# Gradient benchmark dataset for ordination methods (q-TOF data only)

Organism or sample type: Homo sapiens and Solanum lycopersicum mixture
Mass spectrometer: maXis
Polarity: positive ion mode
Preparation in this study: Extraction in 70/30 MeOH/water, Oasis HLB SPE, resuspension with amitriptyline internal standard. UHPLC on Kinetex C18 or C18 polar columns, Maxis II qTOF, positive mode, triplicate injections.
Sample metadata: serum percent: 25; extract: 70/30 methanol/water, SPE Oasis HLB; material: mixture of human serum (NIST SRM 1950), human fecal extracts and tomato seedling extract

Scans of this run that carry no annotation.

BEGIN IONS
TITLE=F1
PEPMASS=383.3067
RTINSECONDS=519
381.319 7
341.244 8
323.222 16
305.281 15
287.272 14
262.265 8
233.224 7
217.198 8
207.203 6
191.175 17
189.163 7
177.160 13
176.150 9
175.147 25
163.149 6
161.133 21
149.128 22
147.115 31
137.135 6
135.114 75
133.101 50
123.113 14
122.104 15
121.101 84
120.091 7
119.084 31
110.104 8
109.099 48
107.083 81
105.070 40
97.061 7
95.083 100
93.068 31
92.057 17
91.054 39
81.067 21
END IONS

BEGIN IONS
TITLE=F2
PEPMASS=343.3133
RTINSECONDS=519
323.310 12
240.229 9
206.162 5
189.158 7
179.167 5
177.156 8
164.035 6
149.132 46
146.923 5
137.132 6
135.115 83
134.995 7
125.122 6
123.116 25
121.100 100
111.117 10
109.100 64
107.085 39
105.066 7
95.083 89
93.067 48
91.053 21
79.052 12
END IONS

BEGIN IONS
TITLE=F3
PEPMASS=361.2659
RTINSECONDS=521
301.251 6
205.156 8
190.135 4
187.147 4
177.127 3
171.116 4
161.134 4
159.113 5
157.098 5
149.131 3
147.117 5
147.080 3
145.101 9
143.084 7
135.117 7
135.079 12
133.100 6
131.085 15
129.069 6
121.101 8
121.064 11
119.084 10
117.069 9
109.100 7
109.063 5
107.084 11
107.048 23
105.069 14
96.051 8
95.084 13
95.047 100
93.067 11
91.053 15
81.068 3
81.031 6
79.050 3
END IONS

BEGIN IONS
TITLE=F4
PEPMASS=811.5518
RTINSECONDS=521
435.299 3
434.295 25
433.292 100
402.269 5
401.266 22
END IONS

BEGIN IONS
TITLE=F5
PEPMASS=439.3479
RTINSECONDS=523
393.355 5
261.181 5
249.183 10
221.191 7
217.193 10
215.177 10
205.192 20
204.181 18
203.179 100
202.165 4
201.163 24
192.183 7
191.178 54
190.165 4
189.164 67
187.149 7
179.106 9
177.163 7
175.148 11
173.132 4
167.107 4
165.088 7
163.147 10
161.130 16
153.090 7
149.131 21
147.117 15
135.115 25
133.099 15
123.115 9
121.099 16
119.084 13
109.100 15
107.084 14
105.069 5
95.085 12
END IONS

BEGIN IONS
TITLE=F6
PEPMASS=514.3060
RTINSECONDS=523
514.311 39
512.503 17
475.239 7
472.302 8
454.294 16
436.288 12
413.290 26
412.287 53
395.264 8
394.274 16
374.254 9
373.254 29
372.252 97
355.249 16
354.239 27
326.244 11
309.151 7
284.265 9
283.264 22
257.265 7
256.263 33
242.116 28
239.070 11
238.070 98
220.060 23
202.047 8
196.058 29
179.052 9
178.049 98
178.012 7
166.046 8
160.039 100
144.056 11
142.023 7
134.058 35
132.046 13
END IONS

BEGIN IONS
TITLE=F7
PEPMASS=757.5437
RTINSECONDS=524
403.276 4
402.270 25
401.265 100
380.285 3
379.282 18
END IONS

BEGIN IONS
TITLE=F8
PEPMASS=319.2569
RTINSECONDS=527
301.249 5
185.131 5
183.136 3
175.151 4
173.132 5
161.127 6
157.102 4
155.086 3
153.092 4
149.118 4
147.116 5
145.100 14
144.089 3
143.083 6
139.073 8
135.115 6
133.100 7
131.084 14
130.073 4
129.070 3
128.063 7
121.099 8
119.086 8
117.069 9
114.058 4
113.059 100
110.103 5
109.062 5
107.085 11
105.067 9
95.082 10
95.046 34
93.070 6
91.053 6
79.055 3
END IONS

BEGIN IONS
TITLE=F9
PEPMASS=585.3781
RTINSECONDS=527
558.027 12
417.233 30
399.216 26
398.756 15
398.259 26
376.221 20
375.220 86
373.180 24
361.218 13
357.210 34
335.176 22
333.209 26
333.170 49
319.261 14
302.251 15
301.251 59
235.066 15
223.058 15
219.018 17
218.124 53
209.119 100
209.047 13
207.025 14
201.009 15
197.123 12
187.024 14
181.017 13
175.147 15
173.131 12
161.133 14
159.115 13
145.100 19
135.116 22
133.099 12
113.057 42
95.050 24
END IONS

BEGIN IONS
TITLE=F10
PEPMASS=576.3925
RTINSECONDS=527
576.386 7
477.250 10
417.231 38
401.255 9
399.221 28
398.759 19
398.258 18
377.251 7
376.224 20
375.220 100
359.241 17
358.212 11
357.210 22
333.211 17
301.255 12
219.018 16
218.126 43
210.129 7
209.120 82
201.013 7
198.131 9
191.018 8
189.123 9
188.114 10
184.071 18
177.009 9
173.012 8
165.082 9
158.097 9
147.115 9
135.113 9
113.058 21
107.085 9
98.975 16
97.100 8
93.065 10
END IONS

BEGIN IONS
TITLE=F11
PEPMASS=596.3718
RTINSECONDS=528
437.202 14
436.206 16
435.204 40
375.186 14
373.182 35
336.172 15
335.169 28
334.177 28
333.171 77
319.262 17
302.255 22
301.251 100
249.078 15
237.076 19
235.061 23
233.081 13
223.060 17
221.048 14
209.047 20
207.031 14
205.159 14
199.025 16
197.045 16
195.034 18
187.025 19
183.030 20
181.052 15
181.018 14
173.009 21
169.015 18
135.115 18
131.085 14
121.100 16
113.058 54
109.098 13
95.048 26
END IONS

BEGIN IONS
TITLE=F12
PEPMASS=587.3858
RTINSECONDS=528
558.013 6
418.234 5
417.231 15
399.261 4
399.222 14
398.760 14
398.257 25
376.221 12
375.219 53
361.205 7
358.214 5
357.208 19
351.228 3
333.208 10
333.171 4
301.254 6
230.137 3
219.020 10
218.124 65
211.117 3
209.119 100
201.006 4
197.120 6
191.020 5
188.113 8
177.006 4
173.012 4
158.996 4
113.059 16
98.972 5
95.045 4
END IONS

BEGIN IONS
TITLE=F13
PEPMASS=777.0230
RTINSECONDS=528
402.269 16
401.266 100
398.760 9
398.258 17
218.124 5
209.119 6
END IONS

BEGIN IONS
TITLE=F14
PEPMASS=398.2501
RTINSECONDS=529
376.222 20
375.221 98
361.208 16
358.211 15
357.209 45
334.213 18
333.209 55
315.197 8
301.250 14
219.016 13
218.126 24
209.119 45
201.007 9
188.115 19
177.006 30
173.011 13
171.115 8
158.995 13
157.101 8
139.074 13
135.114 14
134.994 11
125.022 25
121.099 16
119.083 12
116.984 17
113.058 100
109.100 8
107.082 9
107.048 14
105.067 10
98.974 53
95.082 21
95.047 39
93.071 9
91.054 16
END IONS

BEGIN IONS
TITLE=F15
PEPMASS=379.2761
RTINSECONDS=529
301.252 4
219.210 8
187.148 3
185.131 5
173.132 5
171.115 6
161.131 4
159.116 6
157.100 4
153.091 3
149.131 4
147.115 7
145.100 9
143.084 4
139.074 5
136.038 6
135.115 13
135.079 4
133.100 9
131.084 11
129.069 5
121.100 14
121.064 5
119.084 9
117.068 7
114.062 6
113.058 100
109.101 6
107.084 10
107.047 8
105.069 10
96.052 3
95.084 9
95.047 48
93.068 9
91.053 9
END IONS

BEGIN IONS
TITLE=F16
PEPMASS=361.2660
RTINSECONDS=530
301.258 6
283.241 6
268.298 7
219.210 7
205.156 10
199.148 7
189.128 7
185.133 11
175.147 5
173.131 8
171.117 18
159.117 8
157.100 10
147.113 11
145.101 11
143.085 9
135.115 13
135.080 11
133.099 9
131.083 18
129.066 6
128.060 7
121.100 17
121.064 18
119.083 7
117.069 13
109.099 13
107.084 8
107.048 32
105.067 12
103.054 5
96.051 5
95.085 19
95.048 100
93.069 7
91.052 19
END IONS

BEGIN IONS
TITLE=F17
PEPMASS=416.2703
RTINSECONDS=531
320.183 7
292.157 7
278.135 8
264.117 6
260.123 7
258.111 5
250.112 7
246.108 8
245.226 6
244.098 5
236.091 14
232.095 21
222.079 9
218.080 27
208.057 5
204.065 14
190.050 6
180.028 18
165.091 5
161.131 5
154.050 22
152.033 63
151.075 12
147.120 7
137.041 8
136.037 100
135.116 5
135.081 5
134.024 5
133.102 5
123.115 9
119.085 11
108.042 12
95.085 11
91.054 5
81.068 6
END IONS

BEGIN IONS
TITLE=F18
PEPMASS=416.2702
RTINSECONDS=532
306.170 5
292.154 8
288.160 4
278.139 5
274.145 8
264.123 8
263.233 5
260.127 9
258.114 4
250.107 14
246.113 14
245.225 4
236.092 12
232.097 16
222.075 8
218.080 23
204.066 20
190.052 6
180.029 15
165.092 5
161.129 5
154.048 21
152.034 54
151.073 7
147.117 7
137.041 7
136.038 100
134.022 11
133.101 9
121.100 5
110.059 6
109.100 12
108.042 14
105.070 5
95.083 10
93.067 7
END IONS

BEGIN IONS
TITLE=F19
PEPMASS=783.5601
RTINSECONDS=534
406.301 5
405.296 28
403.272 7
402.269 41
401.266 100
END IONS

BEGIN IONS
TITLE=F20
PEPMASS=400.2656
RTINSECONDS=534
379.238 18
375.219 62
362.242 17
361.244 66
357.214 29
355.194 22
343.231 79
341.250 26
333.209 65
321.206 19
305.287 25
288.935 17
233.224 20
218.129 20
209.114 19
189.020 19
181.124 26
177.002 17
175.153 17
158.105 21
149.134 37
145.099 17
135.114 41
133.102 40
125.021 46
121.101 34
119.080 17
117.957 22
116.984 28
114.060 24
113.059 68
109.100 59
105.069 26
98.973 100
93.067 32
81.067 22
END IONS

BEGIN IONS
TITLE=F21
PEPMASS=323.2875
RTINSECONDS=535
323.290 10
305.286 7
287.272 10
241.217 8
205.196 7
191.181 7
189.171 6
180.143 8
175.145 14
161.132 9
149.132 15
147.115 28
137.097 9
136.121 10
135.116 49
133.100 36
123.114 28
121.100 74
119.085 43
113.059 16
111.076 13
109.099 76
107.085 47
106.067 6
105.066 36
97.099 22
97.066 14
96.051 9
95.084 100
95.035 6
93.067 46
91.052 41
87.043 14
81.069 15
79.053 18
77.037 7
END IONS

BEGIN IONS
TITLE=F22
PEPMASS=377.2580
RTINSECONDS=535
301.250 23
283.239 16
219.211 16
203.179 17
199.151 10
189.163 15
185.138 15
175.109 10
171.119 14
161.148 11
161.008 12
159.115 28
157.013 10
147.111 13
145.106 10
143.083 15
136.039 27
135.116 12
135.078 19
131.081 22
125.019 14
123.114 10
121.099 23
121.065 13
119.085 34
114.065 12
113.057 100
109.062 10
108.045 14
107.050 15
105.069 33
99.077 10
95.084 13
95.046 72
93.066 14
91.052 14
END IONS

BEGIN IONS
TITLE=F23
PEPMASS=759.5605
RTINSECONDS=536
407.306 4
406.301 19
405.297 80
402.267 7
401.265 9
379.273 4
378.268 21
377.265 100
END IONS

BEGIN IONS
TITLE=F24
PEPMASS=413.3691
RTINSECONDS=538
203.143 8
190.130 9
189.126 60
175.110 11
174.101 7
150.098 11
149.095 100
147.115 3
END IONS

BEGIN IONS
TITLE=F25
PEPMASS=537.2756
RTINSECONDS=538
535.306 4
535.262 4
523.266 4
522.262 24
521.253 14
511.305 11
510.294 29
509.294 100
508.239 10
465.264 4
464.250 4
463.248 9
449.219 6
437.269 31
436.257 13
435.257 6
430.217 5
422.239 5
379.259 4
348.181 4
311.299 4
283.239 5
256.259 6
247.077 4
237.109 4
203.016 5
189.163 4
177.123 4
174.987 4
168.995 5
148.972 4
131.083 5
121.098 7
121.062 4
120.968 4
86.094 5
END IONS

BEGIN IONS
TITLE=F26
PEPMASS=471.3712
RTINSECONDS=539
469.355 34
339.225 49
330.823 28
267.121 36
251.046 29
239.145 32
196.059 100
194.079 36
181.078 27
178.049 57
176.036 41
148.073 45
134.062 45
100.075 29
87.043 30
77.031 34
END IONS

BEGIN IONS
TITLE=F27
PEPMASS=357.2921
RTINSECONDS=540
340.294 7
339.288 29
266.253 4
265.253 38
248.247 6
247.240 64
205.195 5
191.179 5
177.161 11
165.163 7
163.144 13
151.147 13
150.135 7
149.132 42
139.111 9
137.131 9
136.119 12
135.116 64
125.094 8
123.114 13
122.103 6
121.099 100
112.118 4
111.115 12
111.079 20
110.103 13
109.100 55
108.085 6
107.083 34
97.099 17
97.063 14
96.087 11
95.085 40
93.067 27
83.087 8
81.065 8
END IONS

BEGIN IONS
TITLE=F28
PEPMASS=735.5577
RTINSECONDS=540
397.226 3
381.286 4
380.284 23
379.281 100
378.270 11
377.265 34
376.273 5
END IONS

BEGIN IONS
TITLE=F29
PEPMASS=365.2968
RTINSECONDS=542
287.270 11
245.226 7
235.205 9
205.196 12
191.183 11
189.160 14
175.148 23
163.144 11
161.134 42
151.149 8
149.131 24
148.119 9
147.117 28
137.130 13
135.115 68
133.100 64
123.116 33
122.104 7
121.099 100
120.088 8
119.085 58
113.095 7
109.100 77
107.083 87
106.071 11
105.069 53
97.066 7
96.088 16
95.084 93
94.076 7
93.069 71
92.058 16
91.052 45
81.067 22
79.052 10
77.036 7
END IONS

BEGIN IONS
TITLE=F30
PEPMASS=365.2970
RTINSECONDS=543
287.271 8
219.209 6
191.179 7
189.164 10
177.163 7
175.146 17
163.147 10
161.132 16
149.131 26
148.117 5
147.116 28
137.096 5
136.119 8
135.115 73
134.105 5
133.100 40
131.085 7
123.115 22
122.104 8
121.100 92
120.087 5
119.084 38
110.104 8
109.100 69
108.088 5
107.084 72
105.068 55
97.099 9
97.063 6
96.088 7
95.084 100
94.072 6
93.068 87
91.053 40
81.068 28
79.053 18
END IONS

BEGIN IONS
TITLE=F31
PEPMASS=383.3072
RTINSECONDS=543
305.283 7
287.275 11
231.210 5
205.194 11
203.178 5
191.181 11
189.164 11
177.162 7
176.149 5
175.148 28
163.148 9
161.132 26
151.146 5
149.133 25
147.116 43
145.100 7
137.131 7
135.115 62
134.104 6
133.100 45
123.115 16
122.103 6
121.100 100
119.084 34
109.100 54
108.087 5
107.084 73
105.068 45
97.065 5
96.087 6
95.084 90
94.071 5
93.068 59
91.052 36
81.068 14
79.052 11
END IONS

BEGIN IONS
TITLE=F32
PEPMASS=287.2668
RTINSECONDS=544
245.227 7
231.209 7
217.194 11
206.199 7
205.195 28
203.180 12
191.176 17
190.167 8
189.161 22
177.164 11
176.150 8
175.147 66
163.143 16
161.131 53
159.120 8
149.134 21
148.122 9
147.116 54
135.115 70
134.101 10
133.100 56
131.082 9
123.118 14
122.102 8
121.100 82
119.083 52
117.068 8
109.100 19
107.084 78
106.073 10
105.068 100
104.062 9
95.083 39
93.067 59
91.053 48
81.069 14
END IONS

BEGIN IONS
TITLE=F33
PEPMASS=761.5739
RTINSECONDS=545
407.303 3
406.300 24
405.297 100
380.284 11
379.281 43
378.268 6
377.266 25
END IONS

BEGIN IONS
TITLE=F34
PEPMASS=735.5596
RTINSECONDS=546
380.284 20
379.281 80
378.269 31
377.266 100
319.259 4
END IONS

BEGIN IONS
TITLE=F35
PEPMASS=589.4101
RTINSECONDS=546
558.019 88
459.328 28
377.220 40
352.244 40
348.264 29
335.242 29
334.239 100
305.277 35
299.066 28
280.130 33
266.269 30
257.195 40
237.115 63
224.986 41
213.058 33
211.141 52
211.020 38
209.115 39
207.134 28
205.055 52
201.045 35
187.152 35
181.054 32
145.002 30
141.052 29
133.101 40
121.098 53
119.091 29
95.053 46
END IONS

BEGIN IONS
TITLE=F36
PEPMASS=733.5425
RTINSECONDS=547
380.284 4
379.280 24
378.269 23
377.265 100
END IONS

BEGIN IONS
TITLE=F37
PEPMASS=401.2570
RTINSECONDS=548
243.948 41
227.180 91
211.143 56
203.184 56
199.146 43
178.163 41
175.146 100
171.128 40
165.088 91
161.130 71
149.137 51
147.115 46
135.118 61
133.971 60
133.101 47
125.022 81
123.118 77
121.102 86
113.060 97
98.062 54
END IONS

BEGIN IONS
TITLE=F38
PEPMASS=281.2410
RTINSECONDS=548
263.239 13
246.233 10
245.227 31
221.224 8
219.212 9
189.161 19
175.148 23
163.147 23
161.132 31
149.129 29
148.119 10
147.115 92
137.132 12
137.095 12
135.116 41
134.101 11
133.099 100
131.084 11
125.094 11
123.116 27
123.080 17
121.099 57
120.086 9
119.084 91
111.115 16
110.101 9
109.099 83
109.063 8
107.084 88
105.068 88
97.100 27
97.064 17
95.084 86
93.069 46
91.051 55
81.065 13
END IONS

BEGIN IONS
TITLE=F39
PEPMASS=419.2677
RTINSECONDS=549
417.307 13
416.310 19
360.259 15
359.251 100
359.180 10
351.192 10
348.174 13
318.180 11
295.143 10
292.155 11
279.148 12
245.221 12
233.074 14
232.091 13
222.070 11
218.077 10
209.908 10
194.925 14
190.003 10
177.087 13
171.147 10
154.089 10
154.053 14
153.041 14
152.031 25
138.046 10
137.061 12
136.040 65
134.023 15
134.000 10
125.015 12
110.067 14
108.043 21
95.088 30
91.053 10
84.959 10
END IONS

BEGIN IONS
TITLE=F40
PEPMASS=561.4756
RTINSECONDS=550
543.476 26
307.262 16
293.245 14
279.232 15
263.237 73
246.231 18
245.226 100
221.226 17
207.173 14
203.177 16
193.158 21
189.162 36
179.178 18
179.142 24
175.148 44
165.163 17
165.126 32
163.147 36
161.131 49
153.125 14
151.147 22
151.111 23
149.131 29
147.116 51
137.131 19
137.095 16
135.115 33
133.100 56
123.116 39
121.099 38
119.083 29
111.115 30
109.099 55
107.084 19
97.099 28
95.084 44
END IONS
